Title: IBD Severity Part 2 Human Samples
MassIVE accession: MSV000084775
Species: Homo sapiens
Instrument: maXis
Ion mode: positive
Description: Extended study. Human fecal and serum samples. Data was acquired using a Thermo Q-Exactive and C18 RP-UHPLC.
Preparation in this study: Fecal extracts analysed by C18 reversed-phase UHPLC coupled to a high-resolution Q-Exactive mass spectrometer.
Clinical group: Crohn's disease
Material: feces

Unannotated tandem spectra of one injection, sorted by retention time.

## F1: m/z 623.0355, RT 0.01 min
289.944 6; 331.955 9; 351.959 4; 393.970 13; 413.979 11; 415.973 9; 455.988 12; 457.985 6; 475.997 15; 477.990 29; 478.985 4; 540.006 87; 541.007 12; 558.017 25; 623.032 100

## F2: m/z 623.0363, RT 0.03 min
289.943 5; 331.955 6; 351.960 5; 393.971 14; 413.976 8; 415.973 8; 455.989 14; 457.981 4; 475.995 16; 477.990 28; 540.007 79; 541.010 10; 558.018 22; 623.031 100

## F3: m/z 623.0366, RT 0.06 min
331.954 6; 351.960 4; 393.971 17; 413.977 9; 415.974 8; 455.988 13; 457.979 4; 475.994 15; 477.991 29; 478.988 4; 540.007 86; 541.010 11; 558.019 28; 623.031 100

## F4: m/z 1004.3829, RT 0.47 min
160.044 4; 208.060 2; 225.089 3; 229.064 4; 323.106 72; 324.110 10; 325.101 5; 339.102 3; 340.133 17; 367.097 84; 368.100 11; 369.094 5; 384.122 100; 385.126 22; 386.120 6; 643.243 3; 1004.379 3

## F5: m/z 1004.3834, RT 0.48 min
160.045 5; 189.069 8; 229.066 4; 323.106 76; 324.109 17; 325.101 4; 340.134 15; 341.137 5; 366.142 4; 367.096 72; 368.100 20; 369.092 5; 384.123 100; 385.126 19; 386.120 7

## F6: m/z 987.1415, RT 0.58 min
114.000 14; 160.043 4; 208.043 31; 209.050 4; 211.071 4; 305.099 3; 321.092 4; 349.085 100; 350.090 21; 351.085 8; 366.112 24; 367.116 6; 622.028 65; 623.029 8; 624.036 2

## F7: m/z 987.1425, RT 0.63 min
114.001 12; 160.042 3; 208.044 33; 209.045 4; 210.042 2; 211.070 4; 234.024 4; 305.098 3; 321.093 4; 349.086 100; 350.089 17; 351.084 7; 366.111 25; 367.115 5; 622.029 69; 623.031 10

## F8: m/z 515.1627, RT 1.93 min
114.037 10; 122.060 15; 150.054 6; 155.084 5; 160.043 22; 181.068 8; 183.084 5; 199.076 100; 200.080 17; 219.085 4; 226.087 23; 227.090 5; 251.096 7; 254.082 56; 255.081 11; 263.047 5; 274.081 6; 321.088 10

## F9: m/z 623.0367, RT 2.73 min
289.945 5; 331.958 8; 351.959 7; 393.973 15; 413.979 6; 415.974 11; 455.985 13; 475.996 16; 477.992 27; 540.006 71; 541.009 8; 558.014 26; 623.032 100

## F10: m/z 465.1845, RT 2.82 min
70.064 6; 72.083 19; 114.001 30; 122.059 100; 158.023 6; 159.090 6; 160.045 11; 165.065 19; 180.050 6; 181.009 6; 208.041 8; 209.052 8; 211.072 14; 212.072 7; 220.152 7; 221.128 17; 234.025 7; 307.109 11; 342.145 10; 349.087 12; 350.086 7; 418.164 7

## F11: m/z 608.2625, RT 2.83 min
70.066 9; 175.053 6; 195.077 9; 205.062 24; 205.098 16; 223.070 11; 224.078 7; 224.105 9; 225.091 8; 233.089 6; 235.071 14; 244.129 6; 253.082 14; 261.109 6; 289.103 6; 302.151 100; 303.151 22; 320.126 6; 360.174 6; 366.166 10; 506.204 6; 524.213 17

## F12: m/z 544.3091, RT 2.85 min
105.067 10; 129.100 10; 171.080 7; 181.060 7; 187.143 12; 199.068 7; 216.098 99; 217.102 15; 252.135 8; 301.188 11; 312.152 10; 329.182 100; 330.186 13; 377.204 13; 393.163 8; 398.243 26; 414.265 8; 442.269 11; 509.274 12; 527.288 17; 541.222 11; 542.222 11

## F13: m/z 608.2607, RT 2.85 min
143.119 10; 160.042 9; 195.077 8; 205.097 18; 217.060 8; 223.071 29; 224.075 8; 243.098 7; 253.082 18; 302.152 100; 303.155 21; 392.164 10; 437.173 7; 467.190 8; 487.126 7; 506.202 10; 518.205 8; 524.216 31; 525.216 9; 536.208 9; 554.220 7; 555.229 10

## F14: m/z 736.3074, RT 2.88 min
186.077 5; 203.104 100; 204.091 10; 313.148 12; 331.162 6; 502.216 5; 549.208 4; 562.716 5; 563.723 5; 571.719 7; 572.230 4; 580.239 7; 644.013 7; 680.798 5; 705.298 6; 719.277 5; 723.321 6; 727.800 14; 728.129 5; 728.291 8; 733.290 4; 736.303 29

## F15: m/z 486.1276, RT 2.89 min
86.095 7; 101.071 7; 114.038 11; 160.043 100; 183.113 6; 187.054 6; 201.125 9; 215.139 10; 217.062 13; 229.119 5; 242.151 13; 243.039 10; 243.135 23; 244.126 9; 255.043 6; 260.159 14; 302.148 6; 309.052 9; 339.167 7; 349.086 64; 350.087 18; 430.080 8

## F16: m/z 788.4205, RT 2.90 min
70.064 7; 186.086 11; 299.170 20; 300.171 9; 316.187 61; 317.193 16; 343.202 7; 360.158 9; 403.222 17; 420.187 9; 428.206 7; 455.225 32; 473.236 19; 490.243 8; 491.251 8; 534.272 7; 652.354 8; 669.354 21; 670.366 7; 770.405 24; 771.409 13; 788.418 100

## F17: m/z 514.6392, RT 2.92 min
107.050 4; 114.038 9; 160.043 100; 161.039 6; 162.039 5; 162.054 5; 171.115 5; 177.035 4; 217.062 16; 245.113 14; 259.080 4; 298.053 6; 309.050 4; 316.108 4; 322.091 3; 323.105 5; 325.109 4; 332.053 4; 349.085 36; 350.087 7; 351.098 3; 508.108 5

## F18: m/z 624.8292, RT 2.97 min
397.209 10; 622.029 100; 623.032 18

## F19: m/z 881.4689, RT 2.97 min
147.113 3; 204.083 2; 314.091 3; 366.145 2; 403.229 2; 421.279 3; 434.150 3; 435.164 2; 461.190 2; 558.248 5; 559.258 2; 654.356 2; 655.294 100; 656.220 2; 656.298 21; 657.297 8; 658.279 2; 840.741 2; 881.465 19

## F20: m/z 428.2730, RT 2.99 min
86.095 7; 101.069 8; 117.104 9; 127.038 7; 130.068 5; 136.078 9; 137.075 6; 159.082 9; 160.042 6; 169.136 6; 187.147 9; 197.130 13; 228.133 11; 229.116 6; 244.166 18; 255.065 100; 281.128 7; 296.196 8; 329.118 6; 336.933 5; 338.130 6; 381.190 6

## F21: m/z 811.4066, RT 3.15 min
144.070 8; 167.036 8; 186.076 20; 191.067 6; 204.087 62; 215.139 23; 216.150 5; 256.081 10; 274.092 100; 275.096 15; 292.102 49; 293.111 11; 366.141 17; 367.144 7; 495.182 27; 512.307 5; 519.007 5; 584.829 9; 585.329 8; 657.232 17; 721.548 6; 751.432 16

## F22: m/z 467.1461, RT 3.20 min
120.081 30; 123.089 9; 126.070 7; 136.078 6; 139.085 12; 176.049 8; 189.060 7; 194.935 6; 199.053 9; 219.075 6; 232.058 7; 252.028 6; 254.133 11; 264.043 6; 269.097 15; 300.132 13; 301.115 9; 346.121 100; 347.128 16; 348.134 15; 366.142 10; 467.143 23

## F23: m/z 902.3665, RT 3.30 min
173.095 6; 215.141 13; 285.124 7; 329.182 40; 645.223 6; 737.779 14; 794.794 26; 795.291 7; 795.790 17; 796.300 5; 826.670 7; 888.892 6; 898.356 5; 898.415 7; 899.337 6; 902.365 100

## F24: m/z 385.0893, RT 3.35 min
86.099 5; 114.036 27; 116.072 9; 147.114 6; 160.042 100; 161.047 11; 161.118 6; 162.040 10; 211.110 5; 245.021 10; 263.031 8; 269.048 7; 270.016 6; 280.062 13; 298.072 9; 324.113 5; 361.055 6

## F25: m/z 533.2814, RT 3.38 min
86.098 7; 118.085 13; 129.105 10; 136.078 7; 157.134 11; 160.042 6; 184.097 5; 201.124 100; 202.133 6; 229.120 44; 240.134 6; 251.105 6; 258.141 5; 300.154 23; 314.166 5; 349.085 12; 375.095 5; 413.242 6; 486.260 7; 518.224 5; 524.274 9; 525.275 6

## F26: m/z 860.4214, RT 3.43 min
201.124 4; 205.096 4; 227.106 4; 316.138 4; 317.148 3; 333.152 17; 334.159 4; 355.160 29; 356.163 4; 528.286 4; 542.222 5; 545.294 5; 559.251 100; 560.256 28; 561.261 4; 656.319 10; 660.295 18; 661.301 7; 662.322 4; 842.404 6; 843.387 4; 860.411 36

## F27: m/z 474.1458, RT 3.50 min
85.030 5; 114.038 17; 122.061 17; 160.043 100; 161.045 6; 188.066 4; 189.071 5; 199.181 15; 229.155 11; 247.069 8; 248.086 4; 255.116 4; 256.099 20; 261.163 7; 284.090 9; 299.141 18; 302.103 26; 321.096 4; 349.087 12; 351.089 5; 406.107 11; 407.124 6

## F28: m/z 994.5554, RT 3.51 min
204.087 2; 421.276 2; 605.353 3; 671.324 7; 734.432 2; 768.378 100; 769.383 38; 770.380 10; 863.448 3; 994.543 54

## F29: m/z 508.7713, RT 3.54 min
199.181 9; 241.099 6; 255.113 41; 256.124 11; 283.109 100; 284.115 24; 287.147 7; 299.103 9; 301.118 85; 302.064 6; 302.124 20; 315.131 12; 330.167 6; 367.130 7; 395.682 16; 441.135 18; 459.138 69; 460.143 15; 465.104 8; 477.146 9; 483.115 8; 507.259 8

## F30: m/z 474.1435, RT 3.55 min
114.039 12; 122.061 7; 123.059 6; 160.043 100; 161.047 6; 189.067 10; 215.140 5; 217.065 9; 217.132 5; 247.069 5; 255.039 8; 299.139 93; 300.145 21; 301.150 5; 311.098 5; 321.874 5; 326.040 4; 342.015 5; 347.065 5; 349.088 34; 350.091 4; 381.346 4

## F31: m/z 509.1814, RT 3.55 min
85.028 6; 116.070 5; 120.079 6; 122.057 6; 155.083 5; 220.205 5; 226.077 12; 227.117 7; 241.098 44; 242.107 11; 250.210 5; 255.113 73; 256.116 17; 268.086 10; 283.107 100; 284.112 18; 285.110 7; 289.082 7; 301.119 21; 371.239 7; 459.140 13; 460.144 8

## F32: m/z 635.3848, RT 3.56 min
86.096 5; 132.099 7; 136.075 12; 141.101 9; 157.098 9; 183.151 16; 186.124 15; 203.140 11; 211.144 22; 214.118 22; 215.139 100; 216.145 9; 228.135 14; 249.162 26; 260.162 7; 277.156 50; 311.173 18; 328.223 6; 377.221 5; 425.276 25; 426.274 9; 476.290 6

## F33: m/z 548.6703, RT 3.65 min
114.035 9; 122.060 14; 160.043 100; 190.050 4; 207.079 4; 208.046 7; 249.124 4; 255.214 6; 261.159 5; 299.139 4; 311.104 13; 321.089 8; 329.070 4; 339.089 9; 349.089 25; 377.087 4; 389.104 7; 401.151 4; 492.223 4; 528.231 4; 545.281 5; 547.162 6

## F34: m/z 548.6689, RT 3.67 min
114.038 6; 122.060 19; 160.043 100; 161.044 14; 162.040 4; 179.082 3; 189.067 5; 207.075 5; 208.044 5; 217.064 4; 299.139 3; 311.103 13; 321.092 3; 339.098 11; 349.087 38; 350.090 10; 351.083 3; 366.109 5; 396.134 3; 470.149 3; 498.131 3; 517.170 3

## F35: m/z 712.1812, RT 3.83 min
114.002 2; 114.037 7; 160.043 41; 161.045 5; 177.063 11; 201.071 4; 205.063 24; 227.086 3; 245.137 3; 249.106 3; 299.138 4; 339.133 2; 345.132 4; 349.087 4; 355.156 4; 364.098 100; 365.098 18; 366.094 13; 470.183 3; 475.174 4; 622.029 3; 712.173 2

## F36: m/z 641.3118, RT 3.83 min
72.080 16; 115.086 16; 120.082 23; 177.102 12; 187.107 12; 195.960 12; 226.119 20; 229.155 100; 349.082 14; 355.160 64; 356.164 18; 357.120 17; 475.166 14; 502.221 12; 558.182 13; 573.655 11; 601.048 12; 602.038 13; 613.237 12; 619.301 20; 619.810 12; 620.808 14

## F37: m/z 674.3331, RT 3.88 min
70.064 5; 101.073 2; 102.055 4; 120.080 6; 132.101 3; 159.112 5; 226.117 14; 229.155 100; 230.161 15; 327.168 3; 355.160 28; 356.166 8; 358.199 7; 480.221 3; 502.227 8; 503.239 3; 531.267 3; 543.756 3; 572.765 3; 583.309 6; 631.819 3; 645.799 6

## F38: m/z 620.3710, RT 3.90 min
120.083 7; 215.140 6; 233.166 14; 243.135 4; 261.162 17; 311.083 7; 331.956 4; 333.952 5; 351.959 6; 353.955 4; 373.963 5; 390.201 15; 393.972 16; 413.977 10; 415.974 16; 455.989 14; 475.174 8; 475.999 12; 477.991 37; 540.006 100; 541.006 15; 558.018 26

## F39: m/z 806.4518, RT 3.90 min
203.104 10; 217.133 3; 245.134 5; 247.147 14; 300.156 100; 301.158 13; 344.198 6; 360.228 15; 361.234 5; 377.185 2; 447.220 13; 448.233 3; 479.305 2; 492.214 2; 507.297 4; 560.322 2; 576.365 3; 604.348 5; 605.343 3; 806.441 9

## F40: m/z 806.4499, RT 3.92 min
120.077 3; 203.106 4; 219.148 4; 245.130 5; 247.144 10; 248.144 3; 250.119 2; 300.156 100; 301.158 11; 302.155 2; 344.193 3; 360.225 11; 361.233 4; 447.224 10; 457.287 5; 475.172 6; 479.301 4; 507.306 4; 528.263 3; 604.353 5; 787.124 2; 806.442 9

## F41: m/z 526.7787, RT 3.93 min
179.088 2; 234.904 2; 245.098 3; 253.195 4; 255.207 2; 262.157 2; 274.228 2; 279.215 4; 285.226 2; 297.223 3; 299.075 2; 389.175 3; 392.674 3; 398.338 3; 466.756 2; 473.551 2; 498.129 2; 526.773 100

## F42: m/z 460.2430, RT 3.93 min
86.096 3; 137.057 3; 159.093 5; 160.096 2; 170.060 2; 203.070 34; 288.161 100; 299.141 3

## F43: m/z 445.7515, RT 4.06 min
127.048 2; 146.030 3; 177.056 10; 178.059 6; 206.123 3; 234.082 2; 247.135 2; 296.157 3; 397.197 3; 398.346 7; 399.360 3; 400.341 4; 445.747 100

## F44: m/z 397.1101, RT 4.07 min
109.102 5; 114.037 39; 119.086 5; 121.028 100; 122.032 8; 129.076 7; 133.099 4; 147.051 4; 160.043 51; 176.079 5; 187.145 4; 257.133 5

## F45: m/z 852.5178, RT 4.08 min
850.498 1; 852.511 100

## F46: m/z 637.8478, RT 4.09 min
115.088 6; 132.101 7; 185.165 6; 229.156 100; 230.157 15; 231.158 5; 338.134 5; 341.222 6; 355.158 15; 356.163 5; 358.193 9; 404.225 5; 417.256 6; 480.232 6; 502.231 5; 517.309 5; 518.311 6; 545.309 17; 546.298 6; 583.308 22; 584.310 9; 593.301 6

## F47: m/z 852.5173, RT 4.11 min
852.334 1; 852.511 100

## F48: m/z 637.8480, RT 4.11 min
213.157 9; 229.155 100; 255.205 9; 287.137 6; 299.152 6; 355.162 31; 459.184 5; 465.235 6; 466.246 6; 480.225 6; 517.307 5; 545.306 16; 549.259 6; 551.290 8; 558.103 6; 564.311 6; 576.277 6; 579.300 6; 583.310 23; 595.249 18; 602.022 6; 613.246 10

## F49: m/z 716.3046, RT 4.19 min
287.136 1; 300.146 1; 492.894 1; 520.272 1; 524.261 1; 536.239 3; 554.248 12; 555.252 3; 556.246 1; 600.683 1; 700.337 1; 716.298 100

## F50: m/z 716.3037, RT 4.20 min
160.076 1; 183.153 1; 225.156 1; 299.137 1; 300.167 1; 475.171 1; 502.210 1; 502.256 1; 503.270 1; 520.273 1; 524.252 1; 536.231 2; 537.236 2; 538.271 1; 549.166 1; 554.245 18; 555.249 6; 556.246 2; 596.256 1; 614.615 1; 622.023 1; 716.298 100

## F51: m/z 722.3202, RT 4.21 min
337.245 3; 344.082 6; 350.093 3; 445.055 3; 506.234 4; 524.243 17; 525.243 5; 631.492 2; 638.643 3; 680.213 3; 703.313 3; 718.302 10; 719.296 9; 720.287 12; 722.316 100

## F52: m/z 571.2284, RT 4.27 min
109.099 6; 122.027 7; 134.062 11; 148.072 15; 176.073 9; 194.081 47; 195.086 8; 196.084 7; 257.129 100; 258.131 17; 269.128 18; 270.128 6; 386.191 7; 390.181 6; 404.202 21; 412.094 6; 414.174 9; 422.208 7; 432.194 41; 433.201 8; 450.200 29; 451.208 13

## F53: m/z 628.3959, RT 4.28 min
70.065 8; 130.062 3; 183.151 4; 187.088 4; 197.126 5; 200.144 5; 227.160 3; 229.155 100; 230.158 18; 255.154 7; 272.175 67; 273.182 15; 283.142 3; 284.146 3; 299.134 5; 300.172 63; 301.174 10; 328.223 16; 329.221 4; 399.242 9; 400.228 4; 527.254 3

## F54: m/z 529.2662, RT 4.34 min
177.057 6; 197.082 11; 202.167 5; 213.162 7; 265.176 4; 324.876 4; 335.217 22; 336.243 5; 337.092 5; 351.176 7; 353.044 4; 353.228 100; 354.236 44; 355.095 9; 355.210 5; 355.241 6; 391.204 6; 436.175 4; 452.211 5; 491.230 5; 529.273 10

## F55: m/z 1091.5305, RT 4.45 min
119.088 6; 217.118 6; 309.136 5; 413.286 5; 448.319 7; 456.744 5; 466.321 10; 480.282 12; 500.293 5; 538.277 10; 554.236 8; 555.250 7; 560.261 42; 650.347 7; 651.352 5; 1051.509 6; 1075.568 13; 1076.574 6; 1077.532 8; 1089.020 5; 1091.522 100

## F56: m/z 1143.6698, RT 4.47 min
337.254 4; 412.286 11; 430.296 18; 431.298 6; 448.306 29; 449.308 11; 450.308 3; 462.274 5; 466.316 100; 467.320 24; 468.323 5; 480.276 8; 481.285 3; 498.282 11; 499.295 3; 516.296 7; 628.365 20; 629.373 6; 650.353 15; 651.347 3; 981.605 11; 982.635 3

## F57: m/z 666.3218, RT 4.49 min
126.021 6; 208.062 5; 215.183 6; 257.186 5; 299.136 8; 321.259 6; 337.254 7; 340.271 6; 412.281 12; 464.282 25; 465.288 39; 466.284 26; 486.266 9; 488.288 13; 489.313 10; 491.333 5; 504.265 8; 505.269 6; 507.271 6; 623.186 5; 664.331 9; 666.314 100

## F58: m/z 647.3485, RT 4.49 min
299.135 11; 325.125 17; 347.158 13; 371.164 31; 411.160 13; 412.284 13; 413.290 12; 429.165 13; 430.295 28; 432.310 9; 448.305 17; 464.286 13; 466.325 18; 471.177 29; 472.174 13; 501.148 8; 554.244 47; 569.019 10; 611.752 9; 615.247 17; 644.011 100; 645.013 19

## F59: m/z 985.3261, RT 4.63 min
283.050 5; 299.138 14; 475.172 32; 476.178 10; 779.245 5; 809.292 16; 985.314 100

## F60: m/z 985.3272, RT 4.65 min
114.007 5; 204.088 7; 299.139 13; 355.265 5; 475.170 19; 476.166 11; 477.175 11; 540.289 6; 603.199 6; 809.285 13; 810.280 5; 985.314 100
